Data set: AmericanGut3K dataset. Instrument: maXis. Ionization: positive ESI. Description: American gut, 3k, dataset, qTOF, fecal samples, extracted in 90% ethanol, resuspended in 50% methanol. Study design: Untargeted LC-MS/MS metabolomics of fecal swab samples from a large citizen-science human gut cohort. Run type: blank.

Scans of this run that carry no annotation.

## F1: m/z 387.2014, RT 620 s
- Tall [33-100%]: 387.1982
- Medium [8-33%]: 385.2516, 385.2954
- Short [0-8%]: 116.1442, 131.9519, 149.0445, 167.1821, 177.1142, 258.0568, 283.1559, 311.1727, 318.9933, 319.2084, 322.1569, 341.1921, 347.3061, 349.1719, 385.1093, 385.1761, 385.3431

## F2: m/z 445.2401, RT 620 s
- Tall [33-100%]: 445.2403
- Medium [8-33%]: 399.2372, 443.3019, 443.3398
- Short [0-8%]: 82.9383, 88.0517, 107.9653, 117.9564, 226.9508, 231.0999, 279.8217, 329.6990, 335.1745, 341.2440, 353.6728, 354.1829, 400.2312, 409.0831, 410.7877, 441.5041, 443.2283

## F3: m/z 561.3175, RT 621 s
- Tall [33-100%]: 559.3781, 559.5143, 561.3224
- Short [0-8%]: 121.1056, 164.9578, 279.9873, 499.2072, 558.4634

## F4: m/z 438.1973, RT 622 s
- Tall [33-100%]: 87.0443, 190.9014, 271.0944, 309.7704, 378.2382, 421.3641
- Medium [8-33%]: 178.0072, 203.1277, 204.1342, 227.1687, 368.9867, 371.1232, 377.2260, 382.3552, 397.0262, 436.2099, 436.2491

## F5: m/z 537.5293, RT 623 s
- Tall [33-100%]: 282.2814
- Medium [8-33%]: 266.2625, 281.2935, 283.2759, 299.3012
- Short [0-8%]: 80.9459, 87.0446, 90.9769, 210.9925, 254.2691, 255.2527, 264.2565, 273.2742, 284.9837, 318.7598, 318.8009, 363.7886, 366.9929, 405.1594, 417.2351, 423.2425, 424.9461, 468.2610, 472.0320, 475.4018, 490.3040, 535.3708

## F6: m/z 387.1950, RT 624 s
- Tall [33-100%]: 387.1976
- Medium [8-33%]: 385.2571
- Short [0-8%]: 133.0834, 165.1626, 214.9251, 219.0260, 219.0594, 233.0730, 255.1210, 318.9928, 341.1926, 342.2072, 369.2480, 385.1679, 385.2072

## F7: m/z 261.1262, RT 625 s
- Tall [33-100%]: 90.9763, 232.9299

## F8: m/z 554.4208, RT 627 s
- Tall [33-100%]: 148.9586, 168.9769, 203.1210, 218.9176, 235.1637, 266.1894, 271.0923, 283.1872, 295.1278, 327.1944, 347.1851, 360.9521, 401.9961, 402.9662, 416.9735, 422.9662, 431.4897, 433.2197, 444.7364, 470.3097, 479.0066, 479.2379, 487.2729, 493.3054, 494.5473, 512.9884, 530.8420, 551.3363, 552.3843, 552.7545

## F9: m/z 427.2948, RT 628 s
- Tall [33-100%]: 85.0995, 90.9746, 175.1116, 234.1101, 261.2123, 386.9724, 425.2133
- Medium [8-33%]: 216.9256, 265.1366, 315.0075, 388.9273, 425.2749

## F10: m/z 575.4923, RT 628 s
- Tall [33-100%]: 573.3625
- Medium [8-33%]: 99.0401, 221.0658, 241.1132, 246.9573, 255.1260, 259.9485, 274.1474, 287.9984, 469.2964, 529.3470, 572.0293, 575.4861
- Short [0-8%]: 217.0804, 240.2677, 297.1776, 336.9220, 436.9888, 508.3368, 519.3296, 527.3536, 536.9841, 557.0187

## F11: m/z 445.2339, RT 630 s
- Tall [33-100%]: 399.2388, 443.3008
- Medium [8-33%]: 90.9719, 107.9651, 125.9017, 163.0018, 211.0163, 243.9438, 271.2053, 277.3201, 283.1494, 309.1948, 311.2903, 318.9466, 362.9712, 379.8224, 400.2292, 405.2353, 409.8958, 428.9536, 439.4668, 443.2449

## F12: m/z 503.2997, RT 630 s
- Tall [33-100%]: 457.2781, 501.3626
- Medium [8-33%]: 90.9717, 137.0968, 239.1549, 243.1174, 245.1194, 264.9853, 297.1888, 340.2610, 437.2019, 438.9623, 443.8808, 447.2657, 460.0033, 463.9922, 501.1788, 501.3059

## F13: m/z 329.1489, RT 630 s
- Tall [33-100%]: 158.9597, 210.9633, 216.0748, 235.8936, 293.2049, 313.2461, 315.8888, 327.1372
